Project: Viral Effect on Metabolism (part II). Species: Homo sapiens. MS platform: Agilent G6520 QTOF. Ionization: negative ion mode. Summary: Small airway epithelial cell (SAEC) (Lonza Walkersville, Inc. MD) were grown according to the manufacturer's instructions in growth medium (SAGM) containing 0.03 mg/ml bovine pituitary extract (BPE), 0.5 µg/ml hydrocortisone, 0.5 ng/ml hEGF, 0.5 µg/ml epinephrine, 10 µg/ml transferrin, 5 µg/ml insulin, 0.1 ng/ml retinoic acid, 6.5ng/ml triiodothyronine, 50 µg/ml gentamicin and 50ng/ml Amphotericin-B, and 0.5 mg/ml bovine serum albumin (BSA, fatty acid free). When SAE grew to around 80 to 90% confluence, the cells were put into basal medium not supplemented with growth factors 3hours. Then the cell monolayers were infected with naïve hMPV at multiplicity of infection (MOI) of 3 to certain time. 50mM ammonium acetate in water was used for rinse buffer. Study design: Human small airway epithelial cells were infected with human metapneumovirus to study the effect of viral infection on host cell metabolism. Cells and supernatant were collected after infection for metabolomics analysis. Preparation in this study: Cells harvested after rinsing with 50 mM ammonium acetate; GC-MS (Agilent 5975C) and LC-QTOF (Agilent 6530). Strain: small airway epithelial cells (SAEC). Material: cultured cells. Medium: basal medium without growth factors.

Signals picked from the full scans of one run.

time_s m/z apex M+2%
9 279.233 1.6e3 -
9 254.217 1.3e3 -
9 242.175 1.1e3 -
9 297.154 9.6e2 -
11 271.016 1.2e3 -
12 194.937 1.3e3 -
20 344.987 1.3e3 -
20 312.987 9.8e2 -
29 341.028 1.3e3 -
29 263.102 9.6e2 -
31 230.988 2.6e3 -
32 194.938 1.4e3 -
32 156.951 9.6e2 -
33 286.102 2.1e3 -
33 312.988 1.3e3 -
34 291.098 1.3e3 -
34 414.251 1.1e3 -
34 345.092 1.1e3 -
36 286.912 1.4e3 -
40 262.071 1.1e3 -
41 230.990 2.9e3 -
41 253.071 2.1e3 -
41 263.044 1.7e3 -
43 194.934 1.1e3 -
43 706.994 1.0e3 -
43 416.267 9.7e2 -
45 183.007 1.0e3 -
46 344.992 1.0e3 -
47 318.149 1.0e3 -
48 225.080 2.4e3 -
48 447.272 9.2e2 -
49 132.996 1.1e3 -
49 352.856 9.9e2 -
52 194.937 1.6e3 -
53 186.974 1.1e3 -
54 341.026 1.3e3 -
57 248.049 2.0e3 -
57 194.056 1.0e3 -
57 312.988 9.2e2 -
58 210.921 1.2e3 -
59 194.984 1.1e3 -
59 186.977 1.0e3 -
59 257.044 9.3e2 -
62 271.020 1.2e3 -
62 433.288 1.1e3 -
66 183.008 9.9e2 -
68 341.028 1.4e3 -
68 291.102 1.1e3 -
68 606.000 9.9e2 -
70 225.080 2.5e3 -
70 339.199 9.3e2 -
72 174.956 1.4e3 -
73 230.991 2.6e3 -
73 316.063 9.9e2 -
74 263.098 9.2e2 -
76 276.048 1.2e3 -
78 269.043 1.4e3 -
79 286.102 2.1e3 -
79 291.101 1.4e3 -
80 173.957 1.4e3 -
80 183.006 1.2e3 -
82 248.054 1.4e3 -
84 307.012 1.6e3 -
84 344.988 1.1e3 -
85 194.937 1.3e3 -
85 194.057 1.1e3 -
86 480.969 1.5e3 -
86 265.023 9.7e2 -
87 339.034 2.8e3 -
87 210.924 1.1e3 -
87 271.015 1.0e3 -
88 287.099 9.7e2 -
89 230.988 3.0e3 -
89 176.985 1.1e3 -
90 430.974 1.4e3 -
91 286.912 1.2e3 -
91 183.007 1.1e3 -
91 194.986 1.1e3 -
93 450.356 1.8e3 -
93 452.336 1.3e3 -
93 422.327 1.1e3 -
93 341.027 1.0e3 -
96 327.012 1.3e3 -
96 60.994 1.2e3 -
96 234.997 1.2e3 -
96 134.973 9.5e2 -
97 426.286 2.2e3 -
97 125.008 1.3e3 -
97 265.025 9.6e2 -
98 404.189 2.7e3 -
98 682.588 1.0e3 -
99 234.046 1.1e3 -
99 352.854 1.0e3 -
100 596.524 2.4e3 -
100 242.175 2.0e3 -
100 867.000 1.2e3 -
100 599.505 1.1e3 -
100 112.985 1.1e3 -
100 597.520 9.7e2 -
101 230.992 2.5e3 -
101 401.324 1.9e3 -
101 336.327 1.8e3 -
101 205.159 1.7e3 -
101 223.026 1.2e3 -
102 344.984 1.5e3 -
102 341.305 1.5e3 -
102 373.294 1.5e3 -
102 508.473 9.7e2 -
102 399.311 9.4e2 -
103 315.288 2.7e3 -
103 165.036 1.5e3 -
103 375.308 1.4e3 -
104 802.583 1.6e3 -
104 843.584 1.4e3 -
105 767.526 2.2e3 -
105 781.476 2.0e3 -
106 489.288 2.4e3 -
106 757.434 1.8e3 -
106 783.447 1.8e3 -
106 564.341 1.7e3 -
106 773.465 1.7e3 -
106 377.193 1.6e3 -
106 590.345 1.5e3 -
106 623.370 1.5e3 -
106 633.392 1.5e3 -
106 501.272 1.4e3 -
106 621.357 1.4e3 -
106 636.362 1.2e3 -
106 491.286 1.2e3 -
106 775.446 1.2e3 -
106 669.419 1.1e3 -
106 801.454 9.9e2 -
106 428.268 9.7e2 -
106 588.335 9.3e2 -
106 634.379 9.3e2 -
107 473.281 3.0e3 -
107 616.468 2.7e3 -
107 609.358 2.7e3 -
107 517.286 2.1e3 -
107 351.095 2.0e3 -
107 462.274 1.9e3 -
107 476.311 1.9e3 -
107 699.513 1.7e3 -
107 257.046 1.7e3 -
107 739.500 1.6e3 -
107 661.376 1.6e3 -
107 565.329 1.6e3 -
107 420.246 1.6e3 -
107 361.190 1.4e3 -
107 505.281 1.2e3 -
107 495.281 1.2e3 -
107 543.295 1.2e3 -
107 756.543 1.2e3 -
107 693.432 1.2e3 -
107 528.272 1.2e3 -
107 758.560 1.2e3 -
107 237.090 1.1e3 -
107 574.310 1.1e3 -
107 548.303 9.7e2 -
108 582.365 3.1e3 -
108 202.055 3.0e3 -
108 475.297 2.8e3 -
108 591.335 2.5e3 -
108 418.249 2.3e3 -
108 388.135 2.0e3 -
108 759.562 2.0e3 -
108 334.148 2.0e3 -
108 417.260 1.9e3 -
108 318.151 1.8e3 -
108 733.537 1.7e3 -
108 503.282 1.7e3 -
108 132.996 1.7e3 -
108 488.273 1.6e3 -
108 556.321 1.6e3 -
108 263.103 1.5e3 -
108 500.260 1.3e3 -
108 624.397 1.3e3 -
108 531.287 1.3e3 -
108 584.344 1.2e3 -
108 566.319 1.2e3 -
108 554.330 1.1e3 -
108 485.277 1.1e3 -
108 643.428 1.1e3 -
108 469.272 1.1e3 -
108 464.287 1.0e3 -
108 639.373 9.8e2 -
108 538.324 9.6e2 -
108 798.506 9.5e2 -
108 729.426 9.3e2 -
108 557.315 9.3e2 -
109 461.287 3.0e3 -
109 202.052 2.9e3 -
109 459.310 2.8e3 -
109 449.287 2.7e3 -
109 414.253 2.7e3 -
109 502.256 2.5e3 -
109 635.361 2.2e3 -
109 752.539 2.1e3 -
109 470.253 1.9e3 -
109 529.287 1.9e3 -
109 663.357 1.9e3 -
109 334.144 1.8e3 -
109 515.294 1.8e3 -
109 325.020 1.7e3 -
109 592.331 1.7e3 -
109 304.169 1.7e3 -
109 176.985 1.6e3 -
109 486.258 1.5e3 -
109 472.257 1.4e3 -
109 457.272 1.4e3 -
109 262.073 1.4e3 -
109 490.294 1.2e3 -
109 392.235 1.1e3 -
109 566.315 1.1e3 -
109 514.288 1.0e3 -
109 289.075 9.5e2 -
110 698.550 3.1e3 -
110 794.948 2.6e3 -
110 780.569 2.5e3 -
110 391.242 2.0e3 -
110 894.945 1.9e3 -
110 192.069 1.6e3 -
110 345.088 1.6e3 -
110 445.290 1.4e3 -
110 513.291 1.4e3 -
110 480.971 1.0e3 -
110 714.507 9.9e2 -
110 753.529 9.5e2 -
111 435.278 2.3e3 -
111 204.913 2.2e3 -
111 255.027 2.0e3 -
111 694.954 1.9e3 -
111 419.248 1.6e3 -
111 544.964 1.5e3 -
111 311.167 1.4e3 -
111 511.310 1.4e3 -
111 313.078 1.0e3 -
111 261.058 1.0e3 -
111 234.050 1.0e3 -
111 580.962 9.7e2 -
111 748.533 9.5e2 -
112 957.969 2.8e3 -
112 848.600 2.3e3 -
112 408.277 2.0e3 -
112 570.464 2.0e3 -
112 750.542 1.6e3 -
112 700.541 1.6e3 -
112 544.447 1.4e3 -
112 693.444 1.4e3 -
112 691.973 1.3e3 -
112 1062.017 1.3e3 -
112 546.457 1.3e3 -
112 808.587 1.2e3 -
112 364.238 1.1e3 -
112 726.519 9.7e2 -
113 475.303 2.0e3 -
113 176.982 1.8e3 -
113 489.295 1.8e3 -
113 671.466 1.6e3 -
113 599.505 1.3e3 -
113 624.406 1.1e3 -
113 494.298 1.1e3 -
113 650.421 1.0e3 -
113 656.569 1.0e3 -
113 563.349 1.0e3 -
113 543.307 9.7e2 -
113 509.475 9.5e2 -
114 487.284 2.5e3 -
114 609.352 2.3e3 -
114 599.377 1.8e3 -
114 570.472 1.7e3 -
114 583.345 1.5e3 -
114 347.211 1.4e3 -
115 682.587 3.1e3 -
115 684.598 2.6e3 -
115 390.252 2.5e3 -
115 188.939 2.5e3 -
115 685.592 1.3e3 -
115 680.574 1.2e3 -
115 406.243 1.1e3 -
115 603.345 1.0e3 -
115 686.595 9.9e2 -
115 695.451 9.8e2 -
115 420.258 9.7e2 -
115 768.530 9.4e2 -
116 476.331 1.6e3 -
116 491.293 1.0e3 -
117 156.951 1.0e3 -
118 648.627 2.9e3 29
118 391.247 1.4e3 -
118 756.540 9.4e2 -
119 473.282 2.3e3 -
119 674.641 9.8e2 -
120 644.597 1.6e3 -
120 261.127 1.3e3 -
120 347.009 1.1e3 -
120 134.973 1.0e3 -
121 446.282 1.0e3 -
122 165.041 2.8e3 -
122 700.525 1.0e3 -
123 534.487 2.8e3 -
123 508.472 2.2e3 -
123 171.008 1.7e3 -
123 556.327 1.1e3 -
123 242.079 9.9e2 -
124 223.027 2.5e3 -
124 510.487 1.8e3 -
124 316.117 1.8e3 -
124 254.220 1.3e3 -
125 171.006 2.2e3 -
125 282.252 1.9e3 -
125 423.109 1.5e3 -
125 365.254 1.4e3 -
125 313.274 1.3e3 -
125 730.530 1.3e3 -
125 459.375 1.3e3 -
125 305.248 9.5e2 -
126 239.061 3.0e3 -
126 123.011 1.8e3 -
126 318.096 1.7e3 -
126 279.127 1.3e3 -
126 708.643 1.3e3 -
126 359.167 1.1e3 -
126 450.341 1.0e3 -
127 598.537 2.5e3 -
127 539.522 2.4e3 -
127 242.177 1.9e3 -
127 166.050 1.5e3 -
127 415.316 1.4e3 -
127 209.073 1.4e3 -
127 352.856 1.2e3 -
127 387.305 9.4e2 -
128 375.308 1.3e3 -
128 279.230 1.2e3 -
128 575.491 1.2e3 -
128 599.527 1.1e3 -
128 679.552 1.1e3 -
128 344.323 1.1e3 -
128 625.501 9.5e2 -
128 832.584 9.4e2 -
129 401.324 1.9e3 -
129 225.089 1.6e3 -
129 115.040 1.3e3 -
129 651.517 1.2e3 -
129 594.510 1.2e3 -
129 620.596 1.1e3 -
130 653.533 1.2e3 -
130 431.313 1.2e3 -
130 385.164 1.1e3 -
130 706.210 1.0e3 -
131 265.110 2.4e3 -
131 364.092 2.3e3 -
131 223.074 2.1e3 -
131 235.178 2.0e3 -
131 365.264 1.8e3 -
131 373.293 1.7e3 -
131 135.046 1.3e3 -
131 265.251 1.3e3 -
131 354.853 1.2e3 -
131 407.052 1.0e3 -
132 133.065 1.5e3 -
132 311.170 1.4e3 -
132 85.030 1.2e3 -
132 727.188 1.1e3 -
133 705.206 3.0e3 -
133 166.049 2.0e3 -
133 401.053 2.0e3 -
133 706.631 1.7e3 -
133 359.164 1.4e3 -
133 221.157 1.4e3 -
133 706.201 9.4e2 -
133 390.812 9.3e2 -
134 148.040 2.3e3 -
134 247.169 1.6e3 -
134 179.056 1.2e3 -
134 344.163 1.1e3 -
135 481.201 2.3e3 -
135 401.055 2.1e3 -
135 388.813 1.5e3 -
135 253.077 1.4e3 -
136 227.107 2.3e3 -
136 212.075 2.0e3 -
136 242.174 1.4e3 -
136 386.817 1.3e3 -
138 202.053 1.6e3 -
138 380.080 1.5e3 -
138 701.546 1.4e3 -
138 934.619 1.3e3 -
138 810.679 1.1e3 -
138 1029.610 1.1e3 -
138 716.540 1.0e3 -
138 744.567 1.0e3 -
138 853.547 9.6e2 -
139 752.540 2.9e3 54
139 796.545 1.8e3 -
139 217.029 1.8e3 -
139 808.617 1.6e3 -
139 174.957 1.6e3 -
139 797.547 1.5e3 -
139 880.577 1.4e3 -
